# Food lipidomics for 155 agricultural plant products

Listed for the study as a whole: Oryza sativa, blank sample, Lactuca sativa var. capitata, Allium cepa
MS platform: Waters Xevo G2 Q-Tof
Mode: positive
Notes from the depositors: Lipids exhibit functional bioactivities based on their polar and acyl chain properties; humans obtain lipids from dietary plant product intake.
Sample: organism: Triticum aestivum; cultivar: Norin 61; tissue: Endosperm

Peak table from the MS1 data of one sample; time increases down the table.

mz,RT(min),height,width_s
155.112,5.54,6.5e2,11
169.124,5.54,6.4e2,7
313.272,5.55,1.3e3,12
260.142,5.55,1.1e3,7
229.144,5.55,1.0e3,11
608.469,5.55,7.8e2,10
716.522,5.55,6.3e2,13
615.574,5.56,1.7e3,6
656.615,5.56,1.5e3,5
600.557,5.56,1.0e3,6
684.196,5.56,1.0e3,6
241.146,5.56,7.4e2,24
213.154,5.56,7.1e2,6
923.758,5.56,6.2e2,5
1187.018,5.58,1.7e3,4
552.519,5.58,1.7e3,8
922.769,5.58,1.6e3,6
928.752,5.58,1.5e3,5
570.519,5.58,9.8e2,5
195.136,5.58,7.9e2,13
205.091,5.58,6.9e2,10
868.668,5.58,6.4e2,9
444.412,5.58,6.3e2,7
569.509,5.60,1.4e3,9
682.594,5.60,1.4e3,4
339.288,5.60,1.1e3,8
144.980,5.60,7.8e2,8
288.187,5.60,7.7e2,5
728.635,5.60,7.5e2,9
927.732,5.60,7.5e2,6
115.077,5.60,7.4e2,16
613.464,5.60,6.6e2,6
130.159,5.60,6.0e2,20
999.717,5.61,1.7e3,10
195.104,5.61,6.7e2,12
338.339,5.61,6.2e2,6
842.659,5.63,1.2e3,13
948.762,5.63,9.6e2,6
843.675,5.63,9.2e2,9
271.154,5.63,7.0e2,10
650.568,5.63,6.8e2,6
211.098,5.63,6.5e2,15
1110.657,5.66,1.3e3,7
926.748,5.66,1.2e3,12
255.161,5.66,9.1e2,14
1008.767,5.66,7.1e2,11
981.762,5.69,1.3e3,7
1108.664,5.69,1.0e3,7
211.132,5.72,1.6e3,22
1046.700,5.72,9.7e2,10
245.139,5.72,6.2e2,25
157.087,5.75,8.2e2,14
680.610,5.75,8.1e2,12
621.548,5.75,7.3e2,12
760.600,5.75,6.6e2,5
782.577,5.75,6.6e2,8
716.517,5.75,6.2e2,7
652.583,5.77,1.4e3,8
765.644,5.77,1.3e3,5
213.149,5.77,1.1e3,9
260.149,5.77,8.4e2,14
1029.720,5.78,8.0e2,5
267.159,5.78,6.0e2,12
449.343,5.78,5.9e2,16
850.679,5.79,1.3e3,4
151.098,5.79,9.3e2,9
141.093,5.79,7.8e2,7
638.485,5.79,7.1e2,3
188.959,5.80,1.6e3,73
213.111,5.80,7.7e2,23
116.108,5.80,6.9e2,3
227.132,5.81,1.7e3,6
1055.725,5.81,1.2e3,5
155.107,5.81,8.6e2,37
251.161,5.81,7.5e2,4
594.612,5.82,1.2e3,3
669.535,5.82,7.5e2,6
641.631,5.82,7.5e2,4
255.156,5.82,6.9e2,8
251.188,5.83,1.7e3,22
667.636,5.83,1.4e3,4
199.099,5.83,9.3e2,7
626.582,5.83,8.2e2,6
260.153,5.83,7.2e2,9
111.084,5.83,7.1e2,5
171.104,5.83,6.5e2,23
288.180,5.83,6.0e2,12
969.762,5.84,1.3e3,7
190.958,5.84,1.2e3,3
169.090,5.84,1.1e3,13
211.138,5.84,9.7e2,5
651.652,5.84,7.2e2,2
393.290,5.84,6.8e2,21
207.155,5.84,6.6e2,9
309.229,5.84,6.1e2,6
371.316,5.85,8.2e2,27
243.122,5.85,6.4e2,14
828.663,5.87,1.1e3,7
229.149,5.87,8.8e2,10
113.059,5.87,6.8e2,6
952.719,5.87,6.6e2,8
1086.652,5.89,1.6e3,6
856.679,5.89,1.4e3,10
984.767,5.89,9.1e2,6
964.746,5.89,8.8e2,7
924.777,5.89,7.7e2,6
1066.817,5.91,1.3e3,7
229.141,5.91,9.9e2,8
1010.781,5.91,9.7e2,12
575.510,5.91,8.5e2,12
828.647,5.91,7.3e2,12
153.092,5.91,6.9e2,12
924.791,5.91,6.9e2,7
201.113,5.92,7.4e2,34
165.091,5.92,7.0e2,11
197.119,5.92,6.8e2,31
262.163,5.92,6.0e2,6
1035.799,5.95,1.3e3,10
930.790,5.95,8.6e2,9
115.078,5.95,7.2e2,8
902.757,5.95,7.1e2,11
1070.785,5.95,5.9e2,8
716.527,5.95,5.8e2,8
190.958,5.97,1.3e3,10
1063.829,5.97,1.2e3,8
782.566,5.97,6.0e2,15
1043.739,6.01,1.2e3,6
185.119,6.01,8.5e2,11
103.113,6.01,8.2e2,18
1043.698,6.01,6.4e2,8
260.151,6.02,6.5e2,12
164.959,6.02,5.9e2,11
285.170,6.04,8.6e2,14
182.189,6.04,8.1e2,8
847.634,6.04,8.1e2,7
151.102,6.04,6.5e2,11
1050.819,6.04,5.9e2,7
1048.707,6.06,1.1e3,5
992.712,6.06,9.3e2,5
244.155,6.06,5.8e2,7
193.146,6.07,1.5e3,12
956.750,6.07,8.0e2,7
187.100,6.07,7.6e2,8
566.550,6.07,6.4e2,5
992.757,6.08,1.4e3,6
991.725,6.08,8.3e2,5
229.144,6.08,7.8e2,14
193.143,6.08,5.9e2,16
579.533,6.08,1.7e3,6
955.766,6.08,1.7e3,6
654.635,6.08,1.2e3,5
706.623,6.08,1.0e3,4
1054.701,6.08,7.6e2,6
253.144,6.08,6.2e2,5
183.102,6.09,1.7e3,41
1194.847,6.09,9.9e2,4
195.126,6.09,8.7e2,5
197.155,6.09,7.0e2,12
579.526,6.11,1.5e3,5
906.766,6.11,1.4e3,10
758.222,6.11,1.4e3,6
871.703,6.11,1.1e3,8
766.644,6.11,1.0e3,6
760.213,6.11,6.8e2,5
449.340,6.12,7.1e2,15
213.114,6.12,6.2e2,6
929.748,6.13,1.0e3,5
973.812,6.13,6.5e2,5
101.061,6.13,6.2e2,8
251.186,6.14,1.5e3,14
844.700,6.14,1.1e3,9
239.129,6.14,6.2e2,9
910.732,6.15,1.4e3,7
1004.743,6.15,1.2e3,5
870.693,6.15,1.2e3,12
804.676,6.15,1.1e3,6
877.631,6.17,1.1e3,7
1048.804,6.17,9.1e2,16
185.115,6.17,8.7e2,4
246.170,6.17,7.7e2,23
193.148,6.19,9.6e2,10
1005.775,6.19,9.3e2,8
1038.818,6.19,8.5e2,5
1018.705,6.21,1.2e3,9
667.602,6.21,1.1e3,12
245.137,6.21,7.4e2,9
718.530,6.21,6.4e2,24
246.165,6.24,6.9e2,9
215.128,6.24,6.6e2,9
839.600,6.26,1.1e3,6
698.252,6.26,8.6e2,5
205.088,6.26,7.2e2,33
115.077,6.26,6.7e2,13
169.125,6.26,6.7e2,8
1051.762,6.27,6.0e2,5
211.135,6.28,1.4e3,37
885.728,6.28,1.1e3,4
123.084,6.28,7.9e2,16
213.112,6.28,7.4e2,5
714.519,6.28,6.2e2,7
907.708,6.29,7.3e2,3
926.757,6.29,7.3e2,2
253.145,6.29,7.0e2,3
269.250,6.29,5.9e2,9
859.726,6.30,1.8e3,2
1008.723,6.30,1.0e3,2
267.154,6.30,8.3e2,2
185.116,6.30,8.0e2,3
195.123,6.30,7.8e2,2
239.137,6.30,7.4e2,2
1000.753,6.30,6.3e2,3
155.109,6.30,9.7e2,19
844.710,6.30,9.2e2,3
371.318,6.30,8.8e2,6
978.786,6.30,1.7e3,2
167.108,6.30,1.0e3,26
444.401,6.30,9.2e2,8
714.507,6.30,7.1e2,3
199.096,6.30,7.0e2,2
139.053,6.30,6.8e2,7
244.156,6.30,6.6e2,13
904.754,6.31,1.2e3,3
260.153,6.31,8.9e2,3
193.144,6.31,8.3e2,11
863.676,6.31,7.6e2,3
288.180,6.31,6.6e2,2
717.532,6.31,6.2e2,5
878.698,6.31,6.0e2,7
260.147,6.32,1.1e3,2
864.665,6.32,1.0e3,3
1051.813,6.32,8.1e2,5
199.170,6.32,7.3e2,3
274.166,6.32,6.5e2,6
1026.790,6.32,5.8e2,2
229.139,6.33,7.6e2,4
444.415,6.33,7.5e2,4
844.701,6.34,9.6e2,7
318.191,6.34,8.3e2,6
157.088,6.34,8.1e2,32
981.733,6.34,8.0e2,4
860.722,6.34,7.8e2,11
1024.835,6.35,1.7e3,6
1034.746,6.35,1.5e3,3
951.764,6.35,1.1e3,10
288.183,6.35,7.5e2,10
875.709,6.35,7.3e2,4
1032.790,6.35,8.6e2,6
171.099,6.35,7.6e2,5
927.734,6.35,7.1e2,5
1024.791,6.37,1.7e3,6
193.148,6.37,1.2e3,7
973.792,6.37,9.1e2,3
255.157,6.37,8.3e2,4
846.711,6.37,7.8e2,4
117.093,6.37,7.2e2,4
111.087,6.37,5.9e2,7
201.113,6.38,9.8e2,16
948.795,6.38,7.9e2,6
915.708,6.38,7.0e2,5
710.664,6.40,1.1e3,6
915.680,6.40,7.5e2,8
209.124,6.40,6.0e2,8
853.631,6.41,1.5e3,7
397.381,6.41,1.4e3,5
882.714,6.41,7.3e2,7
213.115,6.41,6.6e2,11
1055.785,6.43,1.1e3,8
716.520,6.43,8.0e2,26
101.060,6.43,6.2e2,20
978.767,6.45,1.0e3,7
1056.768,6.45,8.5e2,10
973.810,6.45,7.9e2,4
197.121,6.45,6.9e2,11
914.788,6.46,1.3e3,5
937.750,6.46,1.2e3,5
1051.796,6.46,9.0e2,6
1070.723,6.46,6.2e2,9
929.750,6.48,1.1e3,4
865.668,6.48,9.4e2,3
465.465,6.48,7.0e2,2
449.347,6.48,5.8e2,7
195.119,6.48,1.4e3,8
929.765,6.48,1.3e3,4
1051.812,6.48,1.0e3,2
1079.760,6.48,1.0e3,5
255.161,6.48,8.1e2,17
428.377,6.48,7.5e2,7
938.729,6.48,6.3e2,5
877.715,6.48,6.2e2,6
847.715,6.49,8.0e2,7
953.805,6.49,7.7e2,3
614.581,6.49,7.3e2,5
917.719,6.49,6.0e2,5
983.770,6.49,1.4e3,3
932.812,6.49,1.3e3,2
1076.811,6.49,8.0e2,4
261.149,6.49,6.5e2,2
244.152,6.49,6.2e2,4
167.107,6.49,6.0e2,7
1000.809,6.49,1.8e3,5
420.317,6.49,1.4e3,24
169.089,6.49,1.3e3,3
280.166,6.49,6.9e2,5
918.720,6.49,6.6e2,3
213.113,6.49,6.4e2,1
274.164,6.49,5.8e2,5
185.115,6.50,6.4e2,3
205.088,6.50,1.0e3,2
955.792,6.50,9.6e2,3
976.766,6.50,9.5e2,2
570.531,6.50,6.1e2,2
183.104,6.51,1.5e3,7
1004.767,6.51,1.5e3,8
864.675,6.51,1.0e3,4
171.102,6.51,8.7e2,2
195.128,6.51,7.9e2,2
229.139,6.51,7.5e2,2
872.730,6.51,6.4e2,2
874.770,6.51,5.9e2,1
139.050,6.51,5.8e2,5
1075.827,6.51,9.7e2,2
976.786,6.51,9.0e2,3
902.810,6.51,7.3e2,2
929.794,6.51,7.2e2,2
151.096,6.52,9.3e2,3
933.810,6.52,8.2e2,4
239.130,6.52,8.1e2,12
930.784,6.52,6.8e2,5
954.788,6.52,1.2e3,2
860.717,6.52,1.2e3,2
982.783,6.52,1.0e3,3
123.082,6.52,9.0e2,7
115.077,6.52,7.0e2,4
840.688,6.53,1.1e3,5
195.103,6.53,9.4e2,2
371.315,6.53,8.1e2,16
207.164,6.53,6.2e2,3
465.460,6.53,8.5e2,5
129.099,6.54,1.3e3,5
171.152,6.54,1.1e3,2
185.120,6.54,7.3e2,9
1002.814,6.54,6.1e2,3
744.585,6.55,1.6e3,4
205.091,6.55,7.8e2,4
900.757,6.56,1.0e3,6
198.159,6.56,7.7e2,4
209.120,6.56,7.3e2,4
1084.666,6.56,6.5e2,2
956.790,6.56,6.3e2,6
927.758,6.57,1.4e3,4
267.162,6.57,7.9e2,5
836.720,6.57,7.8e2,5
245.141,6.57,6.7e2,7
840.659,6.57,6.5e2,6
119.090,6.57,6.3e2,6
907.684,6.58,9.6e2,7
642.599,6.58,7.0e2,9
680.626,6.58,6.6e2,2
869.725,6.58,6.1e2,4
1177.825,6.59,1.4e3,5
682.660,6.59,1.1e3,4
338.343,6.59,7.4e2,5
195.123,6.59,6.4e2,6
682.672,6.59,1.3e3,5
171.150,6.59,9.5e2,7
901.756,6.59,7.6e2,4
956.805,6.59,6.5e2,6
949.756,6.59,6.2e2,5
1077.748,6.61,1.2e3,5
151.101,6.61,8.9e2,6
712.672,6.61,8.1e2,5
167.109,6.61,7.6e2,14
229.146,6.61,7.3e2,4
898.750,6.62,1.3e3,6
1077.728,6.62,8.8e2,5
1032.812,6.62,7.4e2,9
882.771,6.64,1.4e3,6
832.240,6.64,1.1e3,6
1032.789,6.64,1.0e3,6
239.127,6.64,8.4e2,5
933.697,6.65,1.7e3,8
898.714,6.65,1.6e3,6
899.734,6.65,7.8e2,6
205.085,6.65,7.7e2,4
1028.842,6.65,7.1e2,6
934.686,6.66,1.4e3,8
211.133,6.66,1.2e3,20
117.093,6.66,7.8e2,9
269.249,6.66,6.0e2,5
940.794,6.66,1.4e3,3
283.146,6.66,7.0e2,7
983.793,6.66,6.8e2,4
919.701,6.66,6.5e2,7
139.112,6.66,6.3e2,4
940.784,6.67,1.7e3,4
926.779,6.67,1.3e3,9
1064.778,6.67,1.2e3,5
167.106,6.67,9.1e2,14
201.113,6.68,7.8e2,4
875.751,6.68,7.6e2,5
